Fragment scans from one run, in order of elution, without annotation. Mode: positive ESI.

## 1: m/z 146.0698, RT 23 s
{81.0437, 8},
{93.0463, 30},
{107.0252, 76},
{115.0509, 53},
{118.0362, 17},
{119.0553, 5},
{120.0625, 65},
{120.9549, 62},
{121.0528, 58},
{121.0723, 102},
{121.9217, 28},
{122.0584, 58},
{133.0538, 60},
{146.0703, 999}

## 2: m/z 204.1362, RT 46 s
{109.0001, 234},
{132.0593, 155},
{144.0512, 104},
{160.0460, 75},
{162.0477, 441},
{162.1004, 999},
{163.1077, 333},
{174.9734, 123},
{178.0893, 204},
{178.9642, 182},
{187.0871, 80},
{188.0385, 388},
{189.0407, 67}

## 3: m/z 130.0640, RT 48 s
{53.0369, 33},
{58.0652, 199},
{59.0729, 53},
{73.0289, 46},
{77.0397, 233},
{78.0449, 45},
{102.0460, 20},
{103.0550, 304},
{104.0518, 29},
{105.0687, 25},
{117.0578, 55},
{118.0605, 36},
{128.0515, 78},
{130.0664, 999}

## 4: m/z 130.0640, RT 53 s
{51.0153, 93},
{60.0743, 157},
{77.0322, 999},
{78.0343, 96},
{103.0486, 562},
{104.0461, 375},
{105.0501, 66},
{106.0444, 74},
{114.0279, 91},
{115.0462, 68},
{117.0512, 74},
{118.0442, 66},
{128.0418, 203}

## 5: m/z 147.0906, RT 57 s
{55.0107, 123},
{65.0285, 95},
{91.0445, 999},
{103.0435, 111},
{106.0513, 212},
{119.0338, 237},
{122.0481, 97},
{130.0542, 147},
{131.0506, 364},
{132.0558, 603},
{133.0595, 321},
{133.0753, 383},
{144.9892, 229},
{145.0626, 257}

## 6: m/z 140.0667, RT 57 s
{52.9923, 108},
{70.0569, 105},
{74.0856, 106},
{80.0380, 60},
{80.9846, 90},
{81.0447, 45},
{86.9434, 58},
{96.0690, 999},
{97.0748, 76},
{115.0420, 63},
{117.0468, 87}

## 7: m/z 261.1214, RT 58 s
{70.0627, 301},
{71.0656, 18},
{98.0558, 21},
{107.0454, 39},
{123.0636, 12},
{136.0725, 214},
{137.0742, 23},
{167.0751, 21},
{233.1302, 16},
{234.1248, 24},
{261.1193, 999}

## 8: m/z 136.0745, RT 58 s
{66.0375, 41},
{80.0477, 29},
{85.0363, 42},
{91.0522, 362},
{92.0537, 107},
{93.0648, 41},
{94.0405, 39},
{96.0745, 52},
{109.0085, 29},
{110.0551, 47},
{110.9707, 59},
{118.0615, 49},
{119.0456, 456},
{136.0723, 999}

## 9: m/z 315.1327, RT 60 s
{137.1267, 50},
{148.0292, 75},
{183.0152, 66},
{185.0692, 59},
{189.0930, 58},
{190.0514, 59},
{213.0572, 64},
{224.0332, 115},
{241.0547, 76},
{246.0747, 75},
{255.0956, 43},
{258.1060, 57},
{297.1146, 70},
{315.1302, 999}

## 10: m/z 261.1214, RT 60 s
{72.0751, 198},
{107.0433, 278},
{136.0689, 999},
{147.0552, 107},
{157.0910, 281},
{162.0847, 121},
{163.0656, 113},
{209.1398, 119},
{216.0768, 229},
{216.0937, 65},
{232.1626, 60},
{235.1383, 177},
{244.1592, 106},
{246.1058, 100}

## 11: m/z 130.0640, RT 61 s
{58.0572, 96},
{59.0631, 304},
{60.0714, 153},
{73.0190, 250},
{74.0500, 115},
{77.0289, 924},
{78.0352, 110},
{79.0492, 80},
{102.0258, 119},
{103.0452, 999},
{104.0441, 146},
{105.0616, 140},
{117.0460, 98},
{128.0363, 76}

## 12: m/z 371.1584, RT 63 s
{72.0745, 512},
{82.0447, 216},
{111.0370, 402},
{120.0726, 220},
{126.0554, 391},
{130.0574, 333},
{157.0728, 323},
{164.1055, 261},
{177.1060, 259},
{201.1010, 260},
{241.0900, 999},
{251.1160, 315},
{297.0737, 380},
{310.1544, 184}

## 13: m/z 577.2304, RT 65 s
{196.0845, 9},
{271.0989, 17},
{333.0729, 25},
{359.4386, 28},
{396.9695, 11},
{429.1332, 15},
{449.1244, 15},
{503.1663, 6},
{561.1615, 15},
{574.6324, 8},
{577.2224, 999}

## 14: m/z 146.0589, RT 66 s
{65.0251, 190},
{77.0248, 304},
{79.0421, 218},
{91.0426, 401},
{95.0241, 125},
{102.0244, 183},
{117.0451, 92},
{119.0364, 157},
{119.0558, 313},
{119.9546, 219},
{120.0707, 85},
{121.0410, 999},
{128.0363, 246},
{133.0050, 162}

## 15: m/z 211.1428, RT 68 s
{70.0608, 119},
{71.0664, 15},
{86.0920, 115},
{114.0890, 23},
{138.1240, 30},
{139.1289, 14},
{155.1502, 49},
{174.1867, 24},
{183.1470, 74},
{184.1490, 39},
{194.1118, 15},
{195.0889, 176},
{196.0922, 12},
{211.1408, 999}

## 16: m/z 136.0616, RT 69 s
{67.0473, 203},
{68.0403, 770},
{81.9299, 547},
{92.0158, 717},
{92.0492, 386},
{119.0240, 999}

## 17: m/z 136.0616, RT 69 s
{54.0269, 105},
{55.0223, 183},
{56.0263, 56},
{67.0224, 76},
{70.0575, 78},
{77.0330, 74},
{94.0370, 101},
{106.0543, 56},
{107.0382, 123},
{108.0691, 110},
{109.0447, 381},
{119.0280, 999},
{120.0264, 79},
{122.0918, 55}

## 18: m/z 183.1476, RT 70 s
{70.0614, 750},
{73.0437, 53},
{86.0928, 47},
{109.0693, 60},
{123.1001, 51},
{138.1225, 603},
{139.1283, 42},
{155.1502, 934},
{156.1540, 59},
{157.1538, 83},
{183.1442, 999}

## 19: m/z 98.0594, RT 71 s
{54.0321, 72},
{68.0443, 42},
{70.0617, 999},
{71.0637, 52},
{98.0562, 955}

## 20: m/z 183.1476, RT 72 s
{69.0652, 84},
{70.0627, 239},
{71.0652, 32},
{86.0914, 51},
{95.0720, 36},
{96.0772, 40},
{110.0585, 31},
{127.0829, 64},
{128.0895, 31},
{138.1240, 576},
{148.0708, 36},
{155.1513, 369},
{166.1175, 42},
{183.1456, 999}

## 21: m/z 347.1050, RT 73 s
{124.0723, 55},
{130.0573, 76},
{137.0599, 63},
{139.0744, 999},
{141.1012, 52},
{196.0867, 117},
{209.1168, 69},
{217.0316, 206},
{219.0307, 56},
{219.0929, 84},
{267.1212, 136},
{268.1205, 71},
{329.0851, 308},
{331.0742, 66}

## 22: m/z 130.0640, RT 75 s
{51.0182, 17},
{55.0516, 25},
{58.0628, 47},
{59.0697, 26},
{73.0264, 95},
{77.0359, 347},
{79.0539, 38},
{103.0502, 318},
{104.0496, 38},
{105.0275, 18},
{106.0625, 32},
{117.0554, 52},
{128.0485, 91},
{130.0617, 999}

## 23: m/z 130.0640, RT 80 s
{60.0784, 28},
{73.0253, 27},
{77.0338, 64},
{103.0565, 20},
{104.0463, 15},
{105.0668, 70},
{115.0026, 18},
{130.0624, 999}

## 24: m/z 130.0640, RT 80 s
{51.0223, 44},
{58.0607, 98},
{59.0720, 69},
{60.0773, 52},
{73.0245, 52},
{77.0361, 227},
{93.8904, 18},
{102.0433, 79},
{103.0516, 374},
{104.0558, 158},
{105.0674, 77},
{115.0002, 122},
{117.0557, 65},
{130.0616, 999}

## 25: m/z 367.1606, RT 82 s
{135.0043, 382},
{179.0567, 314},
{180.0882, 999},
{183.0498, 231},
{210.0323, 613},
{226.2101, 338},
{227.1371, 339},
{250.1401, 771},
{273.1464, 396},
{276.0766, 261},
{277.0150, 778},
{298.1152, 287},
{322.0505, 388},
{338.0770, 396}

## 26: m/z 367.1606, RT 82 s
{138.0338, 383},
{151.0031, 349},
{172.0250, 561},
{174.0211, 328},
{181.0482, 999},
{185.0569, 378},
{187.0344, 445},
{261.1448, 645},
{279.1191, 468},
{294.0709, 560},
{309.0967, 322},
{311.0525, 337},
{311.1448, 508},
{337.1125, 500}

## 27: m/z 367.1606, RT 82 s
{114.0585, 800},
{133.9792, 352},
{134.0616, 999},
{154.0424, 448},
{161.0438, 537},
{163.0643, 527},
{193.1300, 378},
{222.0639, 453},
{241.0488, 330},
{268.0779, 364},
{279.0760, 458},
{280.0722, 328},
{323.0641, 346},
{352.0747, 428}

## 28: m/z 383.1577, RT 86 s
{119.0328, 866},
{129.0099, 496},
{131.9884, 517},
{144.0352, 554},
{146.0327, 759},
{165.0439, 585},
{168.0260, 782},
{187.0549, 730},
{253.0400, 939},
{256.0420, 504},
{257.0788, 499},
{301.0642, 999},
{309.0362, 559},
{311.0060, 537}

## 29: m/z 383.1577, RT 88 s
{81.0221, 671},
{141.0169, 477},
{158.0031, 596},
{169.0810, 545},
{179.0201, 553},
{183.0075, 656},
{207.0273, 606},
{207.0470, 999},
{212.0467, 517},
{273.0410, 501},
{284.0537, 484},
{295.0858, 542},
{342.1211, 616},
{366.1183, 928}

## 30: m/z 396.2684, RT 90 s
{167.1038, 205},
{177.0184, 489},
{201.1230, 918},
{232.1001, 762},
{237.0691, 370},
{251.0817, 452},
{277.0837, 999},
{298.0110, 481},
{315.0925, 568},
{333.1353, 233},
{335.1449, 914},
{361.2506, 152},
{381.2672, 658}

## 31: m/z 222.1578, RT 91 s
{62.0183, 432},
{111.0005, 751},
{112.0397, 696},
{121.0517, 814},
{129.0040, 621},
{158.0432, 568},
{165.0339, 523},
{167.0517, 423},
{169.0308, 616},
{178.0086, 403},
{178.0509, 761},
{179.0394, 795},
{195.0321, 999},
{205.0471, 730}

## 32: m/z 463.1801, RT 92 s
{57.0277, 355},
{95.0394, 277},
{111.0088, 460},
{111.0274, 264},
{122.9893, 279},
{130.0179, 450},
{135.0379, 278},
{193.0271, 480},
{228.0818, 254},
{242.9933, 999},
{243.9987, 370},
{265.1281, 274},
{283.9677, 257},
{389.1496, 297}

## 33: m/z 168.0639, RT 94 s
{53.0384, 27},
{70.0634, 48},
{81.0636, 59},
{83.0325, 25},
{89.0671, 38},
{93.0649, 49},
{113.0558, 31},
{117.0686, 29},
{122.0554, 80},
{143.0815, 71},
{150.0519, 209},
{151.0550, 30},
{152.0300, 40},
{168.0630, 999}

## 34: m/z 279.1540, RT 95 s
{94.9088, 275},
{95.0408, 309},
{126.0049, 200},
{151.0186, 188},
{165.0321, 393},
{190.1059, 150},
{210.0472, 200},
{219.0016, 181},
{219.1187, 213},
{221.0601, 999},
{223.0741, 364},
{235.0334, 357},
{254.0586, 187},
{263.1137, 209}

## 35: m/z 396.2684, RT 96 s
{119.0334, 947},
{175.0308, 404},
{195.0448, 233},
{263.0360, 398},
{311.0632, 201},
{322.1964, 947},
{323.0889, 224},
{338.0532, 697},
{357.0365, 227},
{379.1865, 999},
{380.2469, 314},
{381.1325, 231},
{382.0821, 472},
{384.1875, 342}

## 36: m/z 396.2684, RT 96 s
{73.0431, 810},
{167.0471, 872},
{175.0275, 849},
{208.0278, 710},
{208.9444, 818},
{283.0576, 690},
{291.1700, 729},
{301.1191, 644},
{305.0850, 662},
{307.1287, 815},
{379.2395, 999},
{380.1854, 657},
{381.2307, 725},
{382.1751, 663}

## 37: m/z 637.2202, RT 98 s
{140.0671, 92},
{203.0277, 40},
{241.0873, 56},
{284.1393, 59},
{352.1771, 61},
{381.2206, 49},
{397.1740, 41},
{401.2243, 55},
{407.1956, 91},
{413.3012, 57},
{440.1408, 37},
{527.3104, 45},
{591.1625, 70},
{637.2227, 999}

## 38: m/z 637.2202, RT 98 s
{109.0297, 484},
{140.0667, 999},
{160.0306, 407},
{167.0698, 818},
{185.1241, 408},
{190.0510, 397},
{209.0938, 803},
{242.1519, 404},
{330.0768, 397},
{350.1409, 511},
{379.1818, 615},
{440.1410, 904},
{467.1970, 590},
{532.3443, 545}

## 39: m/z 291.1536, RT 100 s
{59.0083, 95},
{69.0266, 153},
{121.0104, 109},
{123.0316, 72},
{135.0274, 79},
{137.0413, 88},
{141.0769, 73},
{163.0599, 91},
{165.0326, 168},
{173.0533, 106},
{177.0722, 75},
{233.0606, 999},
{234.0621, 138},
{235.0754, 489}

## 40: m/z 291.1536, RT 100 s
{57.0298, 883},
{59.0082, 999},
{67.0092, 678},
{81.0300, 536},
{106.0201, 389},
{106.9992, 533},
{111.0312, 635},
{120.0297, 292},
{121.0255, 428},
{121.0379, 530},
{122.9246, 433},
{155.0320, 362},
{195.1330, 326},
{249.0275, 418}

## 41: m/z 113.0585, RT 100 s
{55.0139, 999},
{56.9020, 83},
{56.9928, 591},
{57.0288, 226},
{59.0055, 129},
{69.8894, 45},
{70.9864, 66},
{71.8837, 117},
{72.0486, 236},
{97.0163, 428},
{97.9921, 128}

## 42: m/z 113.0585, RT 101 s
{55.0137, 527},
{55.8943, 291},
{56.9926, 311},
{62.9789, 963},
{69.0255, 634},
{70.0229, 375},
{70.9542, 498},
{70.9872, 321},
{71.0245, 437},
{72.8914, 658},
{76.9909, 333},
{86.0156, 494},
{91.0078, 999},
{97.0153, 914}

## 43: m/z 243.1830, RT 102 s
{74.9804, 209},
{76.9921, 285},
{105.0199, 999},
{106.0264, 439},
{128.9890, 269},
{134.0322, 291},
{137.0424, 220},
{139.0720, 229},
{148.9944, 270},
{149.9961, 307},
{173.0523, 390},
{176.0098, 261},
{186.0697, 212},
{202.0669, 218}

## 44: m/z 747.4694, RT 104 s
{348.1675, 702},
{394.1875, 627},
{507.2382, 999},
{742.9113, 635}

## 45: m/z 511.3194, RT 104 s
{115.9069, 618},
{143.0522, 307},
{158.0659, 228},
{186.1666, 846},
{263.1057, 233},
{311.1309, 247},
{331.2029, 999},
{367.1180, 296},
{395.1829, 370},
{396.1763, 345},
{438.2299, 191},
{493.2400, 451},
{494.2324, 256},
{497.9141, 179}

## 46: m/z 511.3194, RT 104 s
{74.0151, 999},
{87.9623, 181},
{100.0279, 158},
{103.0067, 133},
{129.9304, 200},
{134.0060, 156},
{164.9613, 144},
{179.0512, 155},
{200.0071, 186},
{202.9955, 596},
{246.0427, 144},
{277.9449, 164},
{331.2054, 214},
{358.1995, 179}

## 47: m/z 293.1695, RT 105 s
{109.0493, 712},
{110.9922, 999},
{121.0521, 593},
{138.0833, 583},
{141.0464, 770},
{143.0613, 563},
{159.0094, 916},
{164.9999, 853},
{181.0342, 887},
{181.0653, 575},
{202.0426, 693},
{208.9506, 731},
{224.1528, 569},
{275.1491, 824}

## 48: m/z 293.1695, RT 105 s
{98.9933, 429},
{130.0146, 205},
{134.9578, 189},
{151.0552, 274},
{162.0347, 273},
{174.0437, 226},
{193.0260, 257},
{235.0708, 999},
{236.0782, 344},
{237.0882, 452},
{249.0778, 235},
{251.0972, 274},
{266.1077, 353},
{275.1326, 573}

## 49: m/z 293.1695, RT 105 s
{69.0264, 346},
{70.0197, 333},
{91.0104, 403},
{95.0121, 999},
{96.0378, 393},
{105.0212, 532},
{106.0279, 436},
{109.0157, 307},
{141.0211, 334},
{147.0510, 345},
{160.0275, 420},
{160.0534, 337},
{174.0357, 487},
{188.0509, 367}

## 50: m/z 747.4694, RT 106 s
{297.0740, 825},
{338.1423, 594},
{403.1987, 439},
{419.1457, 230},
{475.2788, 297},
{523.9252, 342},
{650.3549, 254},
{691.0735, 472},
{702.4484, 999},
{730.4153, 597},
{744.0609, 369},
{745.1838, 273}

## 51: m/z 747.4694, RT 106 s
{153.0016, 520},
{222.8949, 716},
{366.1507, 535},
{379.8146, 796},
{380.1717, 999},
{462.2562, 702},
{475.2971, 722},
{514.2515, 529},
{548.3078, 497},
{573.8110, 688},
{633.3690, 670},
{682.4998, 575},
{702.4240, 765},
{730.4366, 692}

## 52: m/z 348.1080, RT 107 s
{107.9936, 185},
{126.0051, 914},
{139.0231, 197},
{181.0337, 326},
{182.0092, 999},
{183.0118, 439},
{223.0075, 290},
{224.0152, 209},
{246.0150, 263},
{249.0820, 187},
{275.1163, 166},
{305.1329, 182},
{330.2248, 181},
{331.0950, 179}

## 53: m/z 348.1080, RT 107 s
{101.0093, 423},
{107.9941, 999},
{123.0654, 380},
{137.0162, 374},
{151.0591, 379},
{179.0088, 472},
{182.0106, 912},
{183.0126, 354},
{206.9767, 399},
{223.0086, 336},
{261.1285, 618},
{289.0796, 355},
{291.1009, 575},
{330.2256, 842}

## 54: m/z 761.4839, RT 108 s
{191.0662, 6},
{324.9773, 7},
{477.5019, 5},
{532.2559, 6},
{743.4387, 6},
{758.4982, 9},
{761.4739, 999}

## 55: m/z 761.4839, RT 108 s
{117.0411, 12},
{133.0305, 17},
{281.1061, 27},
{362.1251, 16},
{362.1865, 30},
{394.1956, 32},
{475.2749, 33},
{486.2464, 12},
{603.3428, 24},
{632.3587, 21},
{716.4497, 19},
{743.4434, 12},
{745.4468, 11},
{761.4734, 999}

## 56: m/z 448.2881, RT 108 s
{125.0046, 144},
{136.0084, 999},
{137.0134, 204},
{209.0569, 279},
{221.0608, 137},
{237.0517, 274},
{271.1449, 117},
{281.0807, 343},
{319.1674, 439},
{415.2249, 195},
{416.2194, 150},
{430.0923, 113},
{430.2393, 285},
{431.2464, 205}

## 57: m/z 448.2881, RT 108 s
{55.0151, 82},
{67.0136, 60},
{69.0271, 84},
{83.0434, 93},
{92.9810, 73},
{98.9948, 64},
{118.9857, 127},
{125.0448, 65},
{134.0096, 252},
{136.0104, 999},
{137.0131, 146},
{181.0353, 68},
{221.0559, 82},
{395.1134, 106}

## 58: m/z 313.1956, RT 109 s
{146.0078, 797},
{147.0078, 794},
{148.0125, 999},
{149.9998, 561},
{179.0152, 338},
{188.0107, 326},
{191.9893, 359},
{195.0919, 307},
{217.0638, 618},
{220.0166, 285},
{239.0954, 752},
{255.0020, 393},
{255.0682, 307},
{270.1357, 331}

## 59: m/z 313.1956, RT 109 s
{69.0252, 407},
{105.0232, 439},
{111.0308, 384},
{123.0286, 352},
{133.0474, 368},
{146.0065, 999},
{178.9886, 419},
{181.0251, 500},
{185.0765, 547},
{189.0794, 449},
{212.0391, 480},
{268.0480, 324},
{293.0361, 742},
{298.1093, 431}

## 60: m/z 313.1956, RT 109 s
{72.9830, 554},
{79.0095, 516},
{91.0070, 495},
{105.0195, 262},
{117.0041, 272},
{118.0135, 621},
{120.0053, 208},
{122.0434, 293},
{146.0088, 999},
{147.0133, 649},
{148.9940, 352},
{175.0692, 222},
{221.0275, 228},
{246.0476, 235}

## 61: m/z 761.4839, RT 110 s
{291.1299, 16},
{475.3283, 8},
{698.3503, 7},
{756.7616, 7},
{759.0411, 9},
{761.4858, 999}

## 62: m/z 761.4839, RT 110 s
{215.9753, 10},
{239.0788, 21},
{337.8952, 18},
{347.9093, 9},
{420.1507, 17},
{493.4865, 21},
{535.2371, 8},
{603.3791, 7},
{606.3129, 7},
{620.7194, 8},
{705.5417, 6},
{717.4582, 7},
{757.9130, 7},
{761.4854, 999}

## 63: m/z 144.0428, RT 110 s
{58.0596, 142},
{59.0691, 130},
{65.0330, 216},
{90.0358, 235},
{91.0506, 154},
{103.0470, 208},
{105.0618, 200},
{116.0448, 999},
{117.0505, 565},
{118.0617, 255},
{118.0727, 164},
{119.0785, 327},
{127.0507, 259},
{132.0910, 192}

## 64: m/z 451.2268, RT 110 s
{97.0948, 51},
{111.0743, 102},
{154.0816, 64},
{181.0766, 82},
{223.1240, 56},
{263.1539, 39},
{281.1610, 53},
{294.1585, 89},
{353.1870, 44},
{367.3151, 55},
{389.2130, 46},
{393.2113, 69},
{418.2589, 59},
{451.2216, 999}

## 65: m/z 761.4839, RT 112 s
{131.0789, 117},
{173.0373, 66},
{271.0233, 110},
{304.1181, 106},
{358.9700, 118},
{447.8923, 259},
{527.1602, 122},
{581.1412, 67},
{617.2606, 86},
{646.3315, 82},
{677.8735, 78},
{696.3566, 83},
{697.3513, 119},
{761.4725, 999}

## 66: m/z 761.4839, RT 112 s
{133.0356, 527},
{198.0505, 506},
{220.0935, 610},
{271.0196, 591},
{354.8449, 863},
{423.1263, 504},
{482.1143, 421},
{504.1935, 559},
{524.1393, 335},
{670.3046, 531},
{697.3284, 583},
{698.3566, 623},
{717.0962, 999},
{749.8094, 614}

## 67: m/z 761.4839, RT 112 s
{89.0119, 275},
{90.9333, 272},
{107.0328, 284},
{133.0310, 448},
{140.0151, 238},
{204.9815, 287},
{291.0569, 307},
{357.0959, 258},
{369.1886, 513},
{489.3088, 261},
{521.2379, 323},
{574.1528, 509},
{697.3428, 999},
{698.3467, 414}

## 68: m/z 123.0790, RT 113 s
{50.9823, 274},
{53.0011, 368},
{54.9781, 159},
{55.0138, 999},
{56.0085, 127},
{64.9498, 165},
{64.9954, 277},
{66.0023, 161},
{66.9732, 396},
{67.0121, 410},
{76.9939, 803},
{79.0080, 225},
{80.0041, 390},
{91.0114, 261}

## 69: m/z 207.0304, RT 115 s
{54.9750, 187},
{55.0129, 119},
{71.0419, 216},
{107.0357, 110},
{117.0070, 109},
{122.0091, 189},
{122.0480, 206},
{146.9701, 121},
{164.0670, 117},
{169.0205, 103},
{190.9453, 999},
{191.9455, 133},
{192.9453, 103},
{193.0187, 128}

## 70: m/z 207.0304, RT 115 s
{55.0126, 795},
{67.0142, 861},
{73.0018, 648},
{74.9801, 460},
{114.9524, 846},
{160.9007, 883},
{162.8921, 463},
{164.9317, 576},
{166.0237, 490},
{168.0111, 494},
{175.9210, 912},
{190.9460, 999},
{192.9421, 554},
{193.0221, 582}

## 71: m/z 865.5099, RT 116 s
{459.1151, 14},
{489.0718, 14},
{536.1401, 16},
{609.2079, 8},
{660.3792, 15},
{670.4034, 10},
{688.4036, 8},
{692.4385, 11},
{747.4345, 12},
{748.4448, 9},
{748.4731, 10},
{750.3571, 11},
{860.4568, 10},
{865.5087, 999}

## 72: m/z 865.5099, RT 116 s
{282.9244, 15},
{355.1309, 21},
{356.9717, 17},
{357.1416, 12},
{359.1660, 16},
{463.9247, 12},
{512.2382, 18},
{531.2084, 30},
{747.4493, 88},
{748.4482, 86},
{776.0649, 16},
{802.9994, 15},
{848.4745, 14},
{865.5081, 999}

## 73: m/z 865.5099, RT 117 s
{67.0115, 26},
{201.0741, 23},
{273.0880, 37},
{380.1739, 31},
{446.1853, 44},
{512.2373, 30},
{589.3290, 25},
{631.3906, 26},
{684.1267, 25},
{733.4321, 23},
{747.4527, 236},
{748.4626, 169},
{823.3719, 47},
{865.5064, 999}

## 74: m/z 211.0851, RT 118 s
{75.0127, 352},
{89.0282, 237},
{167.0423, 479},
{168.0450, 83},
{169.0592, 999},
{191.0518, 184},
{193.0613, 800}

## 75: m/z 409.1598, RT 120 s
{125.0889, 999},
{249.9264, 337},
{300.1799, 357},
{336.1740, 934},
{349.0968, 893},
{378.2088, 349},
{385.9826, 595},
{391.2463, 436}

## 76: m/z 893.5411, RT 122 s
{220.0988, 21},
{346.2023, 16},
{540.2060, 6},
{702.4418, 5},
{716.4667, 9},
{748.6261, 6},
{876.4703, 8},
{888.0945, 5},
{890.3016, 7},
{893.5440, 999}

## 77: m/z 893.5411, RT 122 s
{141.0208, 10},
{177.0567, 12},
{339.0978, 10},
{397.7881, 7},
{457.1750, 5},
{464.1375, 9},
{489.2929, 15},
{506.1990, 8},
{603.3444, 18},
{660.4061, 11},
{841.3518, 6},
{848.2894, 17},
{875.5254, 9},
{893.5414, 999}

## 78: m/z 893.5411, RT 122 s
{80.0028, 19},
{311.1938, 12},
{416.1250, 16},
{420.1655, 11},
{423.1478, 13},
{475.2774, 10},
{515.2214, 14},
{546.3080, 9},
{717.4396, 10},
{738.1498, 10},
{832.9969, 11},
{875.5346, 15},
{887.9916, 9},
{893.5430, 999}

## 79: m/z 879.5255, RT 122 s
{358.1534, 6},
{403.2209, 7},
{404.1305, 22},
{409.1128, 13},
{604.1873, 12},
{761.4618, 18},
{762.4610, 12},
{762.4861, 14},
{821.9744, 12},
{879.5247, 999}

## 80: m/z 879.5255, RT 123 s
{260.0577, 8},
{362.1777, 8},
{399.1441, 19},
{530.2386, 15},
{566.2892, 10},
{583.1125, 12},
{637.2825, 8},
{718.3655, 9},
{760.4129, 8},
{761.4691, 168},
{762.4687, 82},
{811.3107, 12},
{874.8931, 9},
{879.5239, 999}

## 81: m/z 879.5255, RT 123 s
{120.9891, 20},
{236.0825, 16},
{252.0820, 18},
{332.9781, 14},
{335.1526, 17},
{413.1560, 15},
{458.2534, 21},
{702.4370, 35},
{761.4697, 333},
{762.4758, 112},
{764.4131, 14},
{861.5166, 16},
{862.4919, 26},
{879.5240, 999}

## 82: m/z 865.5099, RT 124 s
{362.1786, 6},
{412.0453, 8},
{435.1040, 7},
{574.0933, 7},
{614.3262, 35},
{691.3828, 8},
{713.3689, 15},
{729.4375, 15},
{747.4422, 6},
{748.4455, 14},
{823.3730, 7},
{860.1420, 9},
{861.3806, 5},
{865.5074, 999}

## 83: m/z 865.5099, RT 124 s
{149.0542, 70},
{242.0945, 97},
{315.1413, 101},
{411.1561, 47},
{475.2685, 47},
{702.4267, 41},
{729.4390, 271},
{730.4360, 216},
{731.4396, 78},
{747.4700, 52},
{748.4358, 220},
{749.4393, 109},
{823.1092, 42},
{865.5073, 999}

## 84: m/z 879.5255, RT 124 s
{362.1987, 33},
{460.8105, 17},
{503.2359, 24},
{702.4212, 20},
{761.4683, 33},
{762.4929, 18},
{863.9826, 10},
{875.2281, 15},
{875.8231, 32},
{879.5223, 999}

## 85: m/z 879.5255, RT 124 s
{346.1864, 41},
{387.0068, 25},
{399.1412, 26},
{633.1679, 37},
{761.4695, 140},
{762.4876, 49},
{765.4370, 51},
{769.8539, 17},
{780.2516, 29},
{796.2956, 28},
{835.0848, 31},
{855.3676, 23},
{865.5056, 37},
{879.5234, 999}

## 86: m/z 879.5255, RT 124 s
{72.0369, 37},
{154.0298, 37},
{169.0168, 36},
{233.0480, 53},
{261.0570, 39},
{413.1566, 37},
{536.3837, 38},
{605.2947, 43},
{655.1895, 144},
{730.4370, 51},
{761.4651, 372},
{762.4697, 123},
{793.5806, 54},
{879.5215, 999}

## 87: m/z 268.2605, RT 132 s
{70.0211, 999},
{84.9515, 193},
{121.0337, 263},
{122.0530, 242},
{136.0665, 85},
{138.0071, 201},
{149.0760, 546},
{174.0222, 600},
{187.0523, 70},
{192.1279, 119},
{195.9778, 220},
{203.0984, 44},
{213.0347, 200}

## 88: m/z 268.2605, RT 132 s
{58.0292, 93},
{70.0212, 999},
{71.0415, 85},
{81.0200, 64},
{95.0406, 159},
{111.0149, 88},
{132.9555, 327},
{142.0691, 156},
{155.0669, 61},
{208.0527, 200},
{213.1053, 69},
{242.0450, 189},
{253.1033, 134}

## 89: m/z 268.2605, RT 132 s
{67.0119, 502},
{82.0204, 453},
{91.0050, 761},
{93.0226, 625},
{119.0285, 491},
{120.0297, 388},
{121.0327, 528},
{131.0156, 529},
{135.0199, 861},
{138.9756, 517},
{141.0207, 589},
{144.0256, 999},
{145.0400, 447},
{180.0313, 518}

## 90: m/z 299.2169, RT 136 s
{73.0457, 78},
{95.0839, 30},
{106.0782, 92},
{109.1010, 36},
{253.1922, 38},
{299.2165, 999}

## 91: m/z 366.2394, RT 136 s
{79.0514, 122},
{95.0129, 65},
{120.0244, 59},
{150.0480, 59},
{177.1619, 76},
{202.0770, 48},
{203.1776, 89},
{249.2152, 78},
{267.1085, 101},
{325.1995, 77},
{329.9255, 106},
{349.1544, 73},
{351.1207, 39},
{366.2413, 999}

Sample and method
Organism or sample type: Antarctic bacteria
MS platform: Agilent QTOF
Preparation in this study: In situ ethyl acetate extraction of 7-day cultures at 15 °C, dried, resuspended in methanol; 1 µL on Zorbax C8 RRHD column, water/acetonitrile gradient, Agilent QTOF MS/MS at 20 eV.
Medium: ISP2
Treatment: untreated control
Project: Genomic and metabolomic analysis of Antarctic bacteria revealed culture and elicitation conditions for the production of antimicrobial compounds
